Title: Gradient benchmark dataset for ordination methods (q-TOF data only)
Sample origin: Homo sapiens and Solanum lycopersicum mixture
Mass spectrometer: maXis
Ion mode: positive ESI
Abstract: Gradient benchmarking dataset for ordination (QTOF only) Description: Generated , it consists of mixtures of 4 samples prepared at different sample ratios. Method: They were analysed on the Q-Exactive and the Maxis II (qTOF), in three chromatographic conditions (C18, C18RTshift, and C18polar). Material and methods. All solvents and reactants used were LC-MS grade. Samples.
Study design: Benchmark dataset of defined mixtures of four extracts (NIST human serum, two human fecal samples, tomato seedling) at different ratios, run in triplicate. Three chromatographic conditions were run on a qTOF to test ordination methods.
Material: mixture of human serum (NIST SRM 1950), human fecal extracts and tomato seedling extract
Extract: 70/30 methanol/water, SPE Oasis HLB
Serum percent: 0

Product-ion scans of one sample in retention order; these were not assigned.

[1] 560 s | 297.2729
top (above 50% of base peak) at m/z 93.068; 95.084; 107.084; 121.100; 135.115.
high (15-50%) at m/z 81.068; 91.054; 97.063; 97.098; 109.100; 111.078; 111.114; 125.095; 149.131; 163.148; 247.240; 265.251.
mid (4-15%) at m/z 79.052; 83.082; 94.072; 96.088; 105.068; 108.088; 110.100; 122.104; 123.114; 136.120; 137.130; 139.110; 150.135; 151.150; 153.126; 177.161; 181.156; 191.177; 195.174.

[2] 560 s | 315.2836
top (above 50% of base peak) at m/z 95.084; 107.084; 121.101; 135.115; 149.131.
high (15-50%) at m/z 91.054; 93.068; 97.062; 97.099; 109.098; 111.079; 111.114; 122.102; 123.114; 153.125; 163.147; 177.163; 191.178; 247.239; 265.254.
mid (4-15%) at m/z 79.053; 80.055; 94.073; 96.090; 98.070; 125.092; 136.116; 137.129; 139.109; 150.133; 167.137; 187.108; 192.183; 195.173; 205.195; 209.190.

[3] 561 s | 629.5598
top (above 50% of base peak) at m/z 247.241; 265.251; 297.277.
high (15-50%) at m/z 149.131; 266.254; 298.281.
mid (4-15%) at m/z 109.099; 111.115; 121.099; 123.115; 125.094; 135.116; 139.109; 151.146; 153.126; 163.146; 165.162; 167.142; 177.162; 181.156; 191.178; 205.195; 209.188; 248.243.
low (below 4%) at m/z 95.084; 97.099; 107.083; 137.131; 185.153; 195.173; 199.168; 213.183; 227.199.

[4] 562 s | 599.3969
top (above 50% of base peak) at m/z 321.277; 437.216.
high (15-50%) at m/z 187.024; 269.031; 283.046; 303.266; 322.280; 375.196; 395.206; 438.223; 439.216.
mid (4-15%) at m/z 95.084; 109.099; 135.115; 169.014; 181.049; 183.030; 195.066; 197.046; 199.028; 201.040; 209.046; 209.082; 213.041; 223.061; 237.077; 241.036; 285.255; 297.062; 304.268; 335.187; 339.109; 349.201; 374.201; 376.201; 377.196.

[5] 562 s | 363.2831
top (above 50% of base peak) at m/z 121.099; 145.099; 159.116.
high (15-50%) at m/z 91.052; 93.069; 95.085; 105.069; 107.083; 109.098; 117.068; 119.084; 131.084; 133.099; 135.078; 135.116; 147.116; 149.129; 173.131; 187.147; 247.240; 285.256; 286.263; 303.267.
mid (4-15%) at m/z 81.030; 81.069; 108.089; 121.067; 123.077; 132.086; 137.094; 146.101; 160.116; 161.133; 174.137; 201.163; 203.174.

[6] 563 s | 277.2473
top (above 50% of base peak) at m/z 95.048.
mid (4-15%) at m/z 91.052; 95.085; 96.050; 109.060.
low (below 4%) at m/z 81.033; 105.068; 119.085.

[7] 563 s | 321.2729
top (above 50% of base peak) at m/z 91.052; 93.068; 95.083; 105.068; 107.085; 109.099; 121.099.
high (15-50%) at m/z 81.030; 81.068; 95.047; 113.058; 117.069; 119.085; 123.114; 131.083; 133.100; 135.115; 145.100; 147.114; 159.115.
mid (4-15%) at m/z 79.052; 87.046; 94.068; 121.064; 123.079; 132.089; 137.133; 149.094; 149.129; 161.131; 163.147; 173.131; 175.146; 177.164; 187.150; 189.163.

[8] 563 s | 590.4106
top (above 50% of base peak) at m/z 210.127; 359.225; 377.236.
high (15-50%) at m/z 219.132; 321.279; 360.229; 400.273; 401.238; 419.249.
mid (4-15%) at m/z 95.081; 98.974; 109.099; 116.985; 180.116; 189.121; 191.022; 198.128; 201.006; 219.016; 303.268; 322.284; 335.223; 361.233; 363.218; 378.239; 400.776; 402.241; 420.255.
low (below 4%) at m/z 113.058; 133.099; 149.132; 177.007; 211.131; 479.268.

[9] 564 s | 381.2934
top (above 50% of base peak) at m/z 95.083; 121.098; 145.100; 285.257.
high (15-50%) at m/z 91.052; 93.067; 95.047; 105.066; 107.083; 109.100; 113.058; 119.084; 123.078; 123.114; 131.084; 133.099; 135.080; 135.116; 147.115; 149.131; 159.116; 163.149; 173.131; 187.146; 203.177; 247.240; 303.268; 321.277.
mid (4-15%) at m/z 117.067; 121.064; 137.094; 149.094; 161.133; 175.145; 201.163; 286.260.

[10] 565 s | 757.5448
top (above 50% of base peak) at m/z 403.280.
high (15-50%) at m/z 377.264; 404.284.
mid (4-15%) at m/z 184.072; 378.268.

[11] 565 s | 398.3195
top (above 50% of base peak) at m/z 321.278; 359.223; 377.236.
high (15-50%) at m/z 91.050; 93.067; 95.083; 98.973; 107.083; 109.097; 113.057; 119.084; 121.098; 133.096; 135.114; 145.098; 159.112; 189.118; 303.266; 322.283; 335.220; 360.227.
mid (4-15%) at m/z 81.028; 96.084; 105.067; 109.061; 116.983; 134.991; 137.093; 149.133; 161.127; 187.147; 201.000; 203.180; 210.125; 285.245; 378.232.

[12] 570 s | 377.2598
top (above 50% of base peak) at m/z 377.262.
high (15-50%) at m/z 113.058.
mid (4-15%) at m/z 95.047; 295.259.
low (below 4%) at m/z 77.039; 91.055; 95.084; 98.970; 109.101; 111.117; 114.060; 119.083; 125.020; 145.098; 159.114; 166.991; 167.034; 173.133; 177.006; 199.031; 201.012; 296.263; 310.217; 317.239; 333.206; 337.173; 351.214; 352.220; 369.234; 370.234.

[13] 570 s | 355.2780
top (above 50% of base peak) at m/z 95.047; 113.058.
high (15-50%) at m/z 277.251; 295.262.
mid (4-15%) at m/z 96.050; 114.061; 278.256.
low (below 4%) at m/z 109.062; 296.264.

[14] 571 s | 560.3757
top (above 50% of base peak) at m/z 277.251.
high (15-50%) at m/z 113.058; 183.030; 197.045; 278.253; 295.261.
mid (4-15%) at m/z 95.048; 173.009; 175.006; 181.051; 185.027; 187.025; 189.017; 199.040; 201.042; 209.081; 211.076; 296.266; 309.168; 311.161; 349.181; 381.195; 399.199; 411.203; 413.200.
low (below 4%) at m/z 167.037; 215.055; 223.097; 239.093; 253.250; 366.190; 367.197; 369.190; 383.197; 409.199; 412.206.

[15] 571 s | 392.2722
top (above 50% of base peak) at m/z 136.038; 392.278.
high (15-50%) at m/z 108.043; 374.268.
mid (4-15%) at m/z 110.057; 137.041; 154.047; 206.082; 239.236; 348.289.
low (below 4%) at m/z 109.099; 164.033.

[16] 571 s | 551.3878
top (above 50% of base peak) at m/z 113.058; 206.124; 295.260; 351.219; 369.230.
high (15-50%) at m/z 98.973; 173.006; 191.019; 201.006; 215.126; 219.016; 224.137; 248.135; 277.248; 333.207; 352.224; 370.233; 374.256; 393.237; 453.252.
mid (4-15%) at m/z 109.103; 121.101; 132.999; 133.102; 140.982; 158.997; 165.090; 187.029; 220.020; 291.167; 355.204; 374.225; 374.755; 375.220; 394.226; 549.251.

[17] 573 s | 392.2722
top (above 50% of base peak) at m/z 136.038.
high (15-50%) at m/z 108.042; 374.267; 392.278.
mid (4-15%) at m/z 110.058; 137.041; 138.054; 154.048; 348.288.
low (below 4%) at m/z 95.084; 239.237; 375.270.

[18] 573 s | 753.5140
top (above 50% of base peak) at m/z 377.265; 399.249.
high (15-50%) at m/z 378.268.
mid (4-15%) at m/z 400.252; 403.280.

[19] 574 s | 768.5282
top (above 50% of base peak) at m/z 392.278.
high (15-50%) at m/z 377.266; 393.280.
mid (4-15%) at m/z 136.039; 374.265; 378.265; 395.277; 399.250.

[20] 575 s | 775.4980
top (above 50% of base peak) at m/z 399.248.
high (15-50%) at m/z 392.278; 395.275; 400.254; 403.280.
mid (4-15%) at m/z 377.267; 396.275; 401.258; 404.280.
low (below 4%) at m/z 393.281.

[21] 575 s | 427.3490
top (above 50% of base peak) at m/z 133.100; 147.115; 161.131; 175.148; 177.163; 189.162; 201.163; 215.178.
high (15-50%) at m/z 97.063; 105.068; 107.083; 109.100; 119.082; 121.099; 131.084; 135.116; 145.099; 149.131; 159.115; 163.147; 171.115; 173.131; 187.146; 193.158; 202.165; 203.178; 216.182; 229.195; 409.344.
mid (4-15%) at m/z 93.068; 95.084; 185.130; 190.164; 191.179; 207.175; 283.241.

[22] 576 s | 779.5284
top (above 50% of base peak) at m/z 399.247; 403.279.
high (15-50%) at m/z 184.073; 400.253; 404.283.
mid (4-15%) at m/z 392.275; 395.276; 405.297.
low (below 4%) at m/z 396.285; 401.267.

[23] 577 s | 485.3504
top (above 50% of base peak) at m/z 485.357.
mid (4-15%) at m/z 483.337.
low (below 4%) at m/z 104.107; 147.115; 161.133; 165.088; 173.025; 181.086; 187.144; 190.989; 195.024; 196.993; 201.162; 218.076; 255.214; 267.130; 281.226; 329.269; 369.230; 409.338; 427.361; 465.332; 466.333.

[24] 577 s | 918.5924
top (above 50% of base peak) at m/z 490.293.
high (15-50%) at m/z 337.251; 491.296.
mid (4-15%) at m/z 227.142; 319.239; 338.254; 357.279; 492.303; 508.303; 526.316; 846.568; 882.586; 900.594.
low (below 4%) at m/z 236.091; 527.316; 864.570.

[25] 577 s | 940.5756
top (above 50% of base peak) at m/z 940.590.
mid (4-15%) at m/z 113.043; 165.089; 419.185; 438.385; 477.264; 485.360; 504.309; 548.285; 558.280.
low (below 4%) at m/z 209.032; 289.179.

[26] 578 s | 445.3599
top (above 50% of base peak) at m/z 165.090.
high (15-50%) at m/z 149.094; 177.088; 191.105; 203.105; 205.121.
mid (4-15%) at m/z 109.100; 121.097; 150.099; 151.073; 163.111; 166.094; 173.131; 175.107; 178.094; 179.105; 187.113; 189.088; 189.126; 192.105; 203.143; 216.118; 217.123; 219.133; 231.137; 247.168.
low (below 4%) at m/z 173.092; 201.124; 204.110; 206.125; 409.341.

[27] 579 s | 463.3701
top (above 50% of base peak) at m/z 165.090.
high (15-50%) at m/z 177.090; 191.106; 205.121.
mid (4-15%) at m/z 149.094; 163.109; 166.092; 175.111; 189.090; 201.126; 203.105; 206.125; 217.122; 219.138; 231.137; 427.354; 428.359.
low (below 4%) at m/z 187.110; 189.126; 203.141; 233.153.

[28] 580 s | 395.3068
top (above 50% of base peak) at m/z 136.039.
high (15-50%) at m/z 97.097; 108.046; 133.099; 135.120; 161.128; 165.124; 183.112; 189.005; 189.158; 201.166; 251.090; 257.049.

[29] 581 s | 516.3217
top (above 50% of base peak) at m/z 160.037; 178.049; 238.069.
high (15-50%) at m/z 134.058; 196.059.
mid (4-15%) at m/z 132.043; 161.042; 179.052; 239.076.
low (below 4%) at m/z 144.053.

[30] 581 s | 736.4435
top (above 50% of base peak) at m/z 165.089; 179.047; 308.090.
high (15-50%) at m/z 162.021; 233.059.
mid (4-15%) at m/z 130.049; 163.026; 166.093; 180.051; 184.070; 245.056; 291.063; 309.089; 310.091; 428.361.
low (below 4%) at m/z 181.043; 189.034; 377.268; 429.374.

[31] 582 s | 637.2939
top (above 50% of base peak) at m/z 393.084; 581.240.
high (15-50%) at m/z 337.022; 525.178; 582.244; 637.302.
mid (4-15%) at m/z 147.114; 239.046; 338.025; 394.091; 469.114; 526.182; 552.272; 581.163; 583.246.
low (below 4%) at m/z 295.107.

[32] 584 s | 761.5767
top (above 50% of base peak) at m/z 403.280.
high (15-50%) at m/z 184.072; 381.296; 404.283.
mid (4-15%) at m/z 185.076; 219.175; 275.199; 307.225; 382.297; 405.287.
low (below 4%) at m/z 581.420.

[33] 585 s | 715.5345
top (above 50% of base peak) at m/z 335.253.
high (15-50%) at m/z 336.257; 403.280.
mid (4-15%) at m/z 404.283.

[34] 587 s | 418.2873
top (above 50% of base peak) at m/z 136.038.
high (15-50%) at m/z 108.043; 152.033; 154.048; 218.081; 400.279; 418.293.
mid (4-15%) at m/z 95.086; 107.084; 109.101; 110.058; 121.099; 134.021; 137.043; 180.027; 190.050; 192.098; 204.067; 208.058; 220.098; 222.074; 232.096; 236.090; 246.109; 250.108; 264.120; 274.136; 302.170; 306.164; 316.187; 320.181; 362.229.
low (below 4%) at m/z 97.061; 260.121; 292.154; 401.288.

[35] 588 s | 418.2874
top (above 50% of base peak) at m/z 136.038.
high (15-50%) at m/z 152.033; 154.049; 218.080; 232.096; 418.293.
mid (4-15%) at m/z 107.084; 108.043; 109.099; 110.059; 121.099; 134.022; 135.115; 137.041; 164.034; 180.028; 190.048; 204.065; 220.095; 222.076; 236.091; 246.112; 247.241; 250.107; 260.128; 264.122; 274.141; 278.137; 292.150; 306.168; 320.185; 400.283.
low (below 4%) at m/z 95.084; 153.037; 265.252; 334.196.

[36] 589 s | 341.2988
top (above 50% of base peak) at m/z 95.083; 109.100.
high (15-50%) at m/z 81.067; 97.100; 123.118.
mid (4-15%) at m/z 79.033; 79.050; 80.056; 82.071; 85.096; 91.054; 93.068; 96.083; 105.070; 107.082; 137.130; 151.130; 156.001; 212.202; 240.229; 253.140; 263.270; 281.286; 282.291.

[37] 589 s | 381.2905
top (above 50% of base peak) at m/z 95.048; 113.058; 381.295.
high (15-50%) at m/z 303.268; 321.277.
mid (4-15%) at m/z 91.056; 93.070; 95.084; 98.976; 105.060; 107.047; 107.085; 109.061; 109.100; 114.058; 118.087; 121.061; 121.100; 131.087; 135.114; 136.119; 145.096; 147.115; 173.130; 181.121; 182.120; 221.196; 225.181; 239.194.
low (below 4%) at m/z 117.067; 133.101; 149.128; 207.168; 209.085; 247.233; 285.253.

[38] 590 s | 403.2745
top (above 50% of base peak) at m/z 403.280.
high (15-50%) at m/z 113.058.
mid (4-15%) at m/z 115.964; 120.080; 125.019; 133.976; 321.275.
low (below 4%) at m/z 95.047; 95.082; 98.057; 117.066; 136.050; 148.956; 166.090; 214.091; 239.177; 322.280; 343.253; 373.954; 395.968.

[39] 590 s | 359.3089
top (above 50% of base peak) at m/z 95.084; 109.099.
high (15-50%) at m/z 123.116.
mid (4-15%) at m/z 81.068; 83.085; 91.053; 93.067; 96.086; 97.100; 110.103; 111.116; 137.130; 281.287.
low (below 4%) at m/z 79.051; 263.273.

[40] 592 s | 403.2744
top (above 50% of base peak) at m/z 403.280.
high (15-50%) at m/z 113.058; 137.057.
mid (4-15%) at m/z 125.020; 177.089.
low (below 4%) at m/z 95.048; 95.082; 96.089; 111.077; 114.063; 117.070; 117.957; 118.965; 121.096; 125.080; 133.103; 133.971; 136.052; 138.063; 139.070; 141.070; 148.054; 151.070; 163.076; 173.139; 176.073; 178.090; 191.104; 192.109; 225.187; 239.199; 240.202; 247.241; 286.260; 321.275; 343.265.
